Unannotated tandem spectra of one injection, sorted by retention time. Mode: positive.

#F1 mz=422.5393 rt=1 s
+++ (over 30%) at m/z 149.012; 131.002; 167.022.
++ (5 to 30%) at m/z 98.975; 112.991; 393.967; 307.992; 119.003; 134.996; 331.955; 185.032; 100.989; 247.928.

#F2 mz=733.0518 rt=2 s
+++ (over 30%) at m/z 622.028; 377.019; 149.011; 644.010; 167.023.
++ (5 to 30%) at m/z 131.002; 602.026; 623.033; 397.027; 386.022; 115.037.
+ (up to 5%) at m/z 697.998; 621.945; 169.018.

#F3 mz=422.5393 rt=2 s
+++ (over 30%) at m/z 131.001; 149.012; 167.022.
++ (5 to 30%) at m/z 98.975; 116.987; 393.972; 112.993; 119.002; 223.048; 414.957; 331.953; 373.959; 351.955; 247.930.

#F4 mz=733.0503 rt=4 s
+++ (over 30%) at m/z 622.030; 644.013; 377.017; 149.012.
++ (5 to 30%) at m/z 167.022; 131.002; 623.030; 386.024; 602.029; 641.004; 621.951; 697.991; 115.037.
+ (up to 5%) at m/z 119.002.

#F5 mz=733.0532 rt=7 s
+++ (over 30%) at m/z 622.028; 149.013; 377.019; 644.012.
++ (5 to 30%) at m/z 131.001; 623.032; 167.021; 602.022; 386.024; 115.035.
+ (up to 5%) at m/z 150.015; 223.048; 112.988; 645.009.

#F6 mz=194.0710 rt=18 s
+++ (over 30%) at m/z 119.019; 157.034; 101.009; 161.030; 131.020; 145.034; 143.020; 133.034.
++ (5 to 30%) at m/z 175.045; 137.029; 139.025; 113.007; 173.030; 112.037.

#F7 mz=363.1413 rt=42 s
+++ (over 30%) at m/z 304.093; 278.113; 260.105.
++ (5 to 30%) at m/z 305.098; 177.007; 237.028; 86.095; 110.074; 219.018; 86.035; 157.015; 209.033; 185.045; 203.051.

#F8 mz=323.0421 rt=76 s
+++ (over 30%) at m/z 164.985; 148.989.
++ (5 to 30%) at m/z 205.014; 261.041; 116.963; 206.995; 134.973; 146.974; 177.020; 162.989; 176.984; 231.030; 159.010; 187.004.

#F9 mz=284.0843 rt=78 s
+++ (over 30%) at m/z 135.031; 113.037; 209.034; 121.033; 161.049; 122.041; 179.022.
++ (5 to 30%) at m/z 161.012; 179.060; 196.047; 205.040; 207.056; 112.027; 189.042.

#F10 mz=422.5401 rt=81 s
+++ (over 30%) at m/z 149.013; 131.001; 167.022.
++ (5 to 30%) at m/z 393.977; 223.053; 134.995; 150.014; 132.003.

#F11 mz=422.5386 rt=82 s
+++ (over 30%) at m/z 149.011; 131.001; 167.023.
++ (5 to 30%) at m/z 393.968; 413.974; 98.976; 331.948; 116.985.

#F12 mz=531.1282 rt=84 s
+++ (over 30%) at m/z 145.060; 264.031; 195.010.
++ (5 to 30%) at m/z 236.037; 130.050; 265.037; 297.050; 207.011; 208.041; 146.063; 322.036.
+ (up to 5%) at m/z 160.005; 196.014; 149.007.

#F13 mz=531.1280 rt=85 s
+++ (over 30%) at m/z 145.061; 195.010; 264.033.
++ (5 to 30%) at m/z 207.010; 179.015; 297.055; 236.037; 160.004; 265.033.
+ (up to 5%) at m/z 146.062; 196.014; 130.050; 70.028; 237.023.

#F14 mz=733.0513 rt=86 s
+++ (over 30%) at m/z 622.031; 644.010; 149.012; 377.018; 131.000; 167.021.
++ (5 to 30%) at m/z 623.028; 386.025; 645.011; 602.034; 603.025; 115.032.

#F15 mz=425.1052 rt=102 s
+++ (over 30%) at m/z 149.012; 131.002; 425.107; 167.023.
++ (5 to 30%) at m/z 112.991; 331.949; 98.975; 393.972; 415.967; 119.004; 247.931; 204.044; 239.088; 309.952.

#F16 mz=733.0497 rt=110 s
+++ (over 30%) at m/z 622.031; 644.014; 377.018.
++ (5 to 30%) at m/z 149.011; 131.002; 167.023; 645.016; 115.037; 602.030; 623.038; 730.174.
+ (up to 5%) at m/z 134.996; 386.019.

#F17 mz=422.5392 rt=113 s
+++ (over 30%) at m/z 149.011; 131.001; 167.021.
++ (5 to 30%) at m/z 249.068; 393.969; 203.027; 413.974; 58.963; 132.004; 112.994; 331.947; 134.997; 251.066; 119.003.

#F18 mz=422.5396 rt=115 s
+++ (over 30%) at m/z 149.013; 131.001; 167.022.
++ (5 to 30%) at m/z 393.973; 98.976; 415.971; 227.077; 167.999; 249.072; 153.005; 351.963; 150.013.

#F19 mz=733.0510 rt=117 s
+++ (over 30%) at m/z 622.026; 644.012; 377.016; 167.024; 149.011.
++ (5 to 30%) at m/z 623.036; 131.001; 602.030; 386.024; 712.153; 497.130; 730.172; 115.037.

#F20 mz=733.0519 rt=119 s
+++ (over 30%) at m/z 622.027; 644.012; 377.017; 149.012; 131.001.
++ (5 to 30%) at m/z 167.023; 623.029; 386.022; 602.018; 730.180; 376.444; 379.095; 645.011.

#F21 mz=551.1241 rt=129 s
+++ (over 30%) at m/z 163.039.
++ (5 to 30%) at m/z 429.070; 164.042; 411.060; 135.044; 273.027.
+ (up to 5%) at m/z 145.029; 249.028; 393.050; 405.070; 231.018; 430.076; 374.076; 387.061.

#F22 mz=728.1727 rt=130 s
+++ (over 30%) at m/z 377.084; 163.039.
++ (5 to 30%) at m/z 378.088; 355.102; 374.077; 164.042; 585.114.
+ (up to 5%) at m/z 375.126; 429.071; 411.059; 356.106; 215.052; 359.074.

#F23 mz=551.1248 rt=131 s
+++ (over 30%) at m/z 163.039.
++ (5 to 30%) at m/z 429.071; 411.061; 164.043; 273.029; 135.044; 145.030.
+ (up to 5%) at m/z 231.017; 393.050; 405.068; 249.027; 387.057; 447.081; 374.078.

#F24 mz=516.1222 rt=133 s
+++ (over 30%) at m/z 163.039.
++ (5 to 30%) at m/z 429.071; 164.042; 273.029; 411.057; 231.017; 135.045; 249.029; 145.029; 323.045; 393.049; 341.057; 215.024.
+ (up to 5%) at m/z 405.072.

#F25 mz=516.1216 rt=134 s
+++ (over 30%) at m/z 163.039.
++ (5 to 30%) at m/z 429.071; 164.041; 411.066; 135.044; 273.030; 145.028; 393.047; 237.030; 341.054; 97.028; 307.080; 513.215; 255.014.

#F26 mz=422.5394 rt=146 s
+++ (over 30%) at m/z 149.012; 131.002; 167.021.
++ (5 to 30%) at m/z 98.975; 165.052; 204.043; 112.991; 317.099; 331.955; 279.088; 147.046; 110.072; 100.991.

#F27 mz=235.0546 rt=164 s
+++ (over 30%) at m/z 147.045; 119.050; 91.055; 149.011.
++ (5 to 30%) at m/z 131.001; 167.022; 98.976; 143.002; 161.011; 124.991; 179.023; 148.048; 112.990; 158.098.

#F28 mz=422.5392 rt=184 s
+++ (over 30%) at m/z 149.012; 131.002; 167.023; 202.107.
++ (5 to 30%) at m/z 145.051; 285.182; 123.116; 98.974; 204.042; 120.082; 228.131; 236.089; 270.072; 384.730.

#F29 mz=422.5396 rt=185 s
+++ (over 30%) at m/z 149.012; 131.002; 167.022; 202.110.
++ (5 to 30%) at m/z 270.074; 163.039; 415.965; 123.046; 98.974; 145.051; 161.094; 267.041; 271.077.

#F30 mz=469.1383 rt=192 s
+++ (over 30%) at m/z 187.108; 70.066.
++ (5 to 30%) at m/z 86.098; 204.044; 199.106; 188.111; 227.102; 282.098; 467.162; 280.081; 454.345; 143.117; 171.112.

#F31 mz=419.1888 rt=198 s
+++ (over 30%) at m/z 419.189.
++ (5 to 30%) at m/z 149.012; 131.001; 120.080; 365.143; 123.045; 98.978.
+ (up to 5%) at m/z 116.073; 417.278; 202.107; 163.042.

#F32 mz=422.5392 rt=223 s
+++ (over 30%) at m/z 149.012; 131.001; 167.023.
++ (5 to 30%) at m/z 100.991; 331.956; 112.992; 311.949; 351.957; 132.005; 373.963; 153.005; 98.977; 185.031.

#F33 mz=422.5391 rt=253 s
+++ (over 30%) at m/z 149.012; 131.001; 167.023.
++ (5 to 30%) at m/z 393.971; 98.975; 100.991; 134.998; 415.969; 112.987; 119.002; 377.025; 351.961; 311.949; 373.959.

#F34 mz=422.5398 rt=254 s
+++ (over 30%) at m/z 149.011; 131.002; 167.022.
++ (5 to 30%) at m/z 98.975; 331.953; 393.964; 163.041; 415.976; 373.964; 223.050; 353.954; 245.940; 100.990; 168.026.

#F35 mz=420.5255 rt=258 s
+++ (over 30%) at m/z 149.013; 131.001; 167.023.
++ (5 to 30%) at m/z 276.112; 393.970; 112.990; 98.976; 223.050; 307.994; 116.987; 332.139; 269.939; 331.955; 119.000.

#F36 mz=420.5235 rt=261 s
+++ (over 30%) at m/z 149.013; 131.001; 167.022.
++ (5 to 30%) at m/z 112.991; 331.956; 413.969; 415.972; 276.986; 116.985; 185.034; 100.990; 307.986; 239.042; 351.961.

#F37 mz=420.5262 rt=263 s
+++ (over 30%) at m/z 149.012; 131.002; 167.023.
++ (5 to 30%) at m/z 98.975; 119.000; 311.944; 116.987; 331.946; 413.983; 289.945; 393.973; 100.992; 415.973; 373.965.

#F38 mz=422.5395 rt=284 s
+++ (over 30%) at m/z 131.002; 149.012; 167.022.
++ (5 to 30%) at m/z 331.954; 98.976; 112.992; 415.965; 393.972; 373.966; 119.002; 100.989; 233.039; 202.105; 319.000.

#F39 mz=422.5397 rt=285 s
+++ (over 30%) at m/z 149.012; 131.001; 167.022.
++ (5 to 30%) at m/z 98.975; 393.974; 112.991; 119.003; 203.052; 150.013; 151.011; 229.924.

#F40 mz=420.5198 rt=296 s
+++ (over 30%) at m/z 149.010; 131.002; 167.022.
++ (5 to 30%) at m/z 98.976; 288.929; 112.991; 415.976; 395.962; 228.992; 393.971.

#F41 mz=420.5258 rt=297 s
+++ (over 30%) at m/z 149.012; 131.001; 167.022.
++ (5 to 30%) at m/z 98.974; 331.954; 112.991; 393.966; 100.988; 185.031; 290.934; 415.965; 221.036; 133.066; 151.008.

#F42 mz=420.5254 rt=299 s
+++ (over 30%) at m/z 131.001; 149.012; 167.022.
++ (5 to 30%) at m/z 393.970; 98.974; 100.989; 112.990; 373.960; 245.940; 239.041.

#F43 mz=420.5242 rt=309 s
+++ (over 30%) at m/z 149.012; 131.001; 167.022.
++ (5 to 30%) at m/z 415.976; 413.977; 112.992; 100.990; 98.978; 393.971; 297.991; 168.024; 223.049; 119.004; 331.950.

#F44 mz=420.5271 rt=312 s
+++ (over 30%) at m/z 149.011; 131.001; 167.023.
++ (5 to 30%) at m/z 393.969; 331.951; 112.994; 223.050; 100.992; 185.035; 265.066; 269.941; 98.979.

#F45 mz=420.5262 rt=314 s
+++ (over 30%) at m/z 149.012; 131.001; 167.023.
++ (5 to 30%) at m/z 413.976; 98.975; 116.987; 393.973; 112.992; 119.000; 202.114; 239.041; 373.964.

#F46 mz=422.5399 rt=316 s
+++ (over 30%) at m/z 149.012; 131.001; 167.022.
++ (5 to 30%) at m/z 112.990; 393.969; 413.982; 98.976; 100.993; 290.923; 362.271; 331.947; 132.003.

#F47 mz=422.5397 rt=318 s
+++ (over 30%) at m/z 149.012; 131.002; 167.022.
++ (5 to 30%) at m/z 393.969; 98.975; 185.030; 351.962; 415.971; 112.992; 132.004; 202.107; 248.984; 118.998; 150.017.

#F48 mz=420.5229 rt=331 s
+++ (over 30%) at m/z 149.012; 131.001; 167.023.
++ (5 to 30%) at m/z 98.976; 112.991; 116.989; 393.967; 289.943; 239.040; 331.954.

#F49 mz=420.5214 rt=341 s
+++ (over 30%) at m/z 131.001; 149.013; 167.023.
++ (5 to 30%) at m/z 112.989; 98.974; 185.036; 116.989; 331.952; 297.993; 351.954.

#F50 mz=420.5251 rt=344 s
+++ (over 30%) at m/z 131.002; 149.012; 167.023.
++ (5 to 30%) at m/z 331.951; 98.978; 100.990; 112.990; 134.998.

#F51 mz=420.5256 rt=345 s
+++ (over 30%) at m/z 149.012; 167.022; 131.002.
++ (5 to 30%) at m/z 245.936; 331.958; 100.990; 134.999; 112.988; 393.967; 373.959; 239.045.

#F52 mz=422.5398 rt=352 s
+++ (over 30%) at m/z 131.001; 149.012; 167.023.
++ (5 to 30%) at m/z 98.976; 112.990; 333.950; 116.984; 393.972; 377.015; 415.972; 239.040; 331.954; 291.933; 413.973.

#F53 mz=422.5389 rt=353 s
+++ (over 30%) at m/z 149.013; 131.001; 167.021.
++ (5 to 30%) at m/z 413.975; 112.992; 119.002; 223.052; 393.971; 98.976; 331.953; 377.022; 415.979.

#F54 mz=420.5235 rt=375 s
+++ (over 30%) at m/z 149.013; 167.023; 131.001.
++ (5 to 30%) at m/z 393.969; 116.986; 239.043; 351.952; 112.991; 415.965.

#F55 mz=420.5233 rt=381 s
+++ (over 30%) at m/z 131.002; 149.011; 167.022.
++ (5 to 30%) at m/z 98.974; 353.961; 393.968; 297.993.

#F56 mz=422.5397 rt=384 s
+++ (over 30%) at m/z 131.002; 149.012; 167.022.
++ (5 to 30%) at m/z 119.004; 393.976; 112.992; 204.975.

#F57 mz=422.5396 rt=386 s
+++ (over 30%) at m/z 149.012; 131.001; 167.024.
++ (5 to 30%) at m/z 393.973; 351.961; 112.990; 415.972; 413.982; 98.975.

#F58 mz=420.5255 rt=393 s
+++ (over 30%) at m/z 149.012; 131.002; 167.024.
++ (5 to 30%) at m/z 119.002; 98.976; 393.962; 349.967; 135.003; 86.976.

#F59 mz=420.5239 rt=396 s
+++ (over 30%) at m/z 149.012; 131.003; 167.022.
++ (5 to 30%) at m/z 98.975; 393.972; 415.972; 289.945.

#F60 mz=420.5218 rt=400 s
+++ (over 30%) at m/z 149.011; 131.001; 167.022.
++ (5 to 30%) at m/z 239.046; 98.976; 58.965; 393.968; 331.957; 112.990.

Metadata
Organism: Malus domestica
Instrument: maXis
Study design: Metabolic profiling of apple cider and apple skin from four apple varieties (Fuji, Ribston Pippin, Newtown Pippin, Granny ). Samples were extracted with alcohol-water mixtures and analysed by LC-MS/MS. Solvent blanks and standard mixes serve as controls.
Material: apple cider
Strain: Newtown Pippin
Repository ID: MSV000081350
